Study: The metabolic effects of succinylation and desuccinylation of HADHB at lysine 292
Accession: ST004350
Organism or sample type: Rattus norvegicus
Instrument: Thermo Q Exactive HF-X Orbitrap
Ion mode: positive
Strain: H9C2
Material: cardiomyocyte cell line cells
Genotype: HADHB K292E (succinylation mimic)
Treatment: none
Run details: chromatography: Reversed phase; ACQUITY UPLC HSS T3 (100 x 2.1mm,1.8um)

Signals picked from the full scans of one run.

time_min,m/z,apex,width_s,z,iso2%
0.13,217.1590,6.9e5,29,-,-
0.17,126.0219,7.1e5,5,-,-
0.21,75.0577,8.0e5,30,-,-
0.26,85.0505,7.1e5,7,-,-
0.26,596.9203,6.4e5,5,-,-
0.27,156.0422,6.4e5,10,-,-
0.31,594.1588,6.4e5,25,-,-
0.31,685.1984,5.9e5,5,-,-
0.34,85.0515,8.5e5,20,-,-
0.34,118.0468,7.0e5,11,-,-
0.34,149.0599,6.1e5,23,-,-
0.36,167.0704,6.1e5,27,-,-
0.37,128.1073,6.6e5,26,-,-
0.39,101.0716,1.6e6,8,-,-
0.41,372.1016,5.9e5,19,-,-
0.43,159.0652,6.5e5,31,-,-
0.46,274.0918,7.0e5,20,-,-
0.48,81.5212,6.5e6,8,-,-
0.51,84.0449,4.5e6,11,-,-
0.51,76.0400,3.9e6,20,-,-
0.51,131.0702,7.0e5,17,-,-
0.51,187.1334,5.9e5,11,-,-
0.52,106.5394,6.7e5,12,-,-
0.55,124.0760,6.0e5,12,-,-
0.57,126.0219,1.1e6,5,-,-
0.57,174.9538,6.5e5,5,-,-
0.58,124.0243,7.9e6,5,-,-
0.58,83.5364,7.4e6,7,-,-
0.58,83.0378,6.2e6,4,-,-
0.58,141.0508,5.5e6,6,1,17
0.58,82.0145,4.5e6,7,-,-
0.58,202.0558,3.8e6,5,-,-
0.58,103.0507,3.0e6,5,-,-
0.58,206.0771,2.1e6,7,-,-
0.58,222.0018,2.0e6,4,-,-
0.58,95.5461,1.9e6,4,-,-
0.58,160.0452,1.9e6,6,-,-
0.58,119.0191,1.5e6,5,-,-
0.58,203.0071,1.3e6,3,-,-
0.58,161.0299,1.2e6,4,-,-
0.58,138.0277,1.2e6,4,-,-
0.58,89.5456,1.0e6,4,-,-
0.60,225.0717,6.3e6,5,1,-
0.60,125.0382,4.3e6,7,-,-
0.60,164.0665,4.2e6,7,-,-
0.60,229.0991,3.8e6,5,3,-
0.60,124.0410,3.4e6,6,-,-
0.60,132.0772,3.1e6,5,-,-
0.60,377.6757,2.9e6,4,-,-
0.60,144.0323,2.8e6,5,-,-
0.60,124.5481,2.4e6,5,-,-
0.60,118.0353,2.4e6,5,-,-
0.60,91.5429,2.3e6,5,-,-
0.60,251.1607,9.3e5,4,-,-
0.60,90.9483,8.6e5,12,-,-
0.60,99.0142,7.3e5,8,-,-
0.61,197.0782,3.1e6,24,-,-
0.61,98.5509,2.5e6,5,-,-
0.61,306.1373,2.2e6,4,-,-
0.61,458.7046,1.9e6,4,-,-
0.61,343.1442,1.7e6,5,-,-
0.61,215.9930,1.4e6,23,-,-
0.61,97.5150,8.7e5,10,-,-
0.62,360.9570,7.5e6,3,-,-
0.62,278.9538,7.4e6,3,-,-
0.62,135.0031,6.0e6,4,-,-
0.62,140.0683,4.9e6,6,-,-
0.62,239.0897,3.6e6,20,-,-
0.62,133.0973,2.7e6,6,-,-
0.62,206.0277,2.6e6,4,-,-
0.62,196.9517,2.5e6,4,-,-
0.62,80.9485,1.6e6,5,-,-
0.62,269.2093,1.0e6,5,-,-
0.63,493.0121,6.7e6,4,-,-
0.63,411.0120,5.3e6,4,-,-
0.63,85.0766,3.0e6,3,-,-
0.63,147.0029,1.7e6,5,-,-
0.63,228.9843,1.5e6,4,-,-
0.65,348.9903,5.5e6,8,-,-
0.65,575.0128,5.0e6,3,-,-
0.65,299.0099,3.3e6,4,-,-
0.65,130.0866,3.3e6,7,-,-
0.65,156.0422,2.6e6,4,-,-
0.65,136.0734,2.3e6,10,-,-
0.65,132.9871,2.0e6,4,-,-
0.65,169.0470,1.9e6,5,-,-
0.65,309.2042,1.8e6,22,-,-
0.65,217.0063,1.8e6,4,-,-
0.66,168.1470,6.2e6,5,-,-
0.66,75.4443,5.8e6,4,-,-
0.66,286.9708,5.7e6,4,-,-
0.66,500.9912,5.3e6,4,-,-
0.66,183.0621,5.0e6,10,-,-
0.66,84.5556,5.0e6,3,-,-
0.66,418.9893,4.8e6,3,-,-
0.66,108.2484,4.6e6,3,-,-
0.66,128.7483,4.0e6,3,-,-
0.66,739.0264,3.9e6,4,-,-
0.66,75.4470,3.5e6,4,-,-
0.66,93.6667,3.4e6,3,-,-
0.66,336.9866,3.1e6,4,-,-
0.66,111.0532,2.8e6,12,-,-
0.66,237.1463,2.8e6,7,-,-
0.66,169.0950,2.6e6,5,-,-
0.66,283.0139,2.3e6,3,-,-
0.66,171.0996,2.0e6,11,-,-
0.66,209.1146,1.8e6,8,-,-
0.66,155.0791,1.7e6,4,-,-
0.66,207.0992,1.1e6,6,-,-
0.67,125.0210,8.2e6,13,-,-
0.67,87.7485,4.2e6,4,-,-
0.67,191.0764,3.6e6,5,-,-
0.67,128.7542,3.3e6,4,-,-
0.67,87.7516,3.1e6,3,-,-
0.67,368.9752,2.8e6,3,-,-
0.67,355.0837,2.4e6,4,-,-
0.67,204.9676,2.3e6,3,-,-
0.67,177.0611,2.3e6,4,-,-
0.67,352.9847,2.1e6,5,-,-
0.67,615.1354,1.6e6,7,-,-
0.67,542.1249,1.5e6,6,-,-
0.68,195.0998,3.3e6,13,-,-
0.68,191.1046,2.7e6,21,-,-
0.68,468.1022,2.6e6,19,-,-
0.68,541.1235,2.3e6,6,-,-
0.69,490.9609,7.2e6,3,-,-
0.69,502.8274,4.1e6,4,-,-
0.69,124.9377,4.0e6,3,-,-
0.69,572.9687,3.8e6,6,-,-
0.69,357.2607,3.1e6,21,-,-
0.71,246.8683,7.0e6,2,-,-
0.71,260.9286,6.8e6,4,-,-
0.71,322.8625,4.0e6,4,-,-
0.72,342.7993,8.9e6,13,-,-
0.72,476.7888,7.3e6,3,-,-
0.72,518.7232,6.4e6,2,-,-
0.72,238.8633,6.1e6,13,-,-
0.72,658.6136,5.9e6,2,-,-
0.72,203.2230,3.6e6,3,-,-
0.72,402.7551,2.4e6,13,-,-
0.72,257.9495,2.1e6,14,-,-
0.72,376.8456,1.9e6,3,-,-
0.72,155.0678,1.8e6,10,-,-
0.73,690.5522,8.9e6,5,-,-
0.73,228.0368,7.9e6,4,-,-
0.73,354.8002,7.5e6,4,-,-
0.73,296.8217,7.2e6,13,-,-
0.73,510.7000,6.7e6,4,-,-
0.73,352.8011,6.0e6,5,-,-
0.73,530.6532,5.9e6,6,-,-
0.73,686.5699,5.6e6,4,-,-
0.73,460.7146,5.3e6,7,-,-
0.73,298.8190,5.0e6,13,-,-
0.73,534.7479,5.0e6,3,-,-
0.73,354.7782,4.8e6,13,-,-
0.73,750.5053,4.1e6,5,-,-
0.73,708.5223,3.8e6,5,-,-
0.73,202.8567,3.6e6,5,-,-
0.73,636.5860,3.1e6,5,-,-
0.73,181.9296,3.1e6,13,-,-
0.73,924.3956,3.0e6,3,-,-
0.73,390.7547,2.5e6,5,-,-
0.73,401.9130,2.1e6,9,-,-
0.73,358.7731,1.9e6,12,-,-
0.73,266.0111,1.9e6,5,-,-
0.73,288.0586,1.8e6,3,-,-
0.74,154.8805,8.3e6,5,-,-
0.74,216.8335,7.5e6,4,-,-
0.74,386.7144,7.5e6,5,-,-
0.74,646.5752,7.0e6,4,-,-
0.74,566.5820,6.7e6,4,-,-
0.74,664.5258,6.6e6,4,-,-
0.74,590.6090,6.3e6,4,-,-
0.74,392.7064,6.3e6,5,-,-
0.74,692.5479,6.2e6,4,-,-
0.74,588.6161,6.1e6,5,-,-
0.74,648.5722,5.9e6,5,-,-
0.74,114.8935,5.6e6,4,-,-
0.74,444.6722,5.2e6,4,-,-
0.74,450.6659,5.2e6,5,-,-
0.74,285.9963,5.1e6,9,-,-
0.74,562.5856,5.1e6,5,-,-
0.74,532.6490,4.8e6,5,-,-
0.74,764.4909,4.4e6,3,-,-
0.74,706.5267,4.4e6,4,-,-
0.74,334.7480,4.2e6,4,-,-
0.74,650.5672,3.9e6,4,-,-
0.74,276.7885,3.8e6,4,-,-
0.74,468.7172,3.8e6,4,-,-
0.74,298.8361,3.6e6,6,-,-
0.74,620.5423,3.6e6,4,-,-
0.74,288.7687,2.8e6,3,-,-
0.74,752.5038,2.7e6,4,-,-
0.74,922.3925,2.7e6,4,-,-
0.74,578.6273,2.4e6,7,-,-
0.74,389.8797,2.4e6,13,-,-
0.74,364.8665,2.4e6,3,-,-
0.74,401.8211,1.8e6,13,-,-
0.74,286.7718,1.6e6,4,-,-
0.76,504.6286,7.9e6,4,-,-
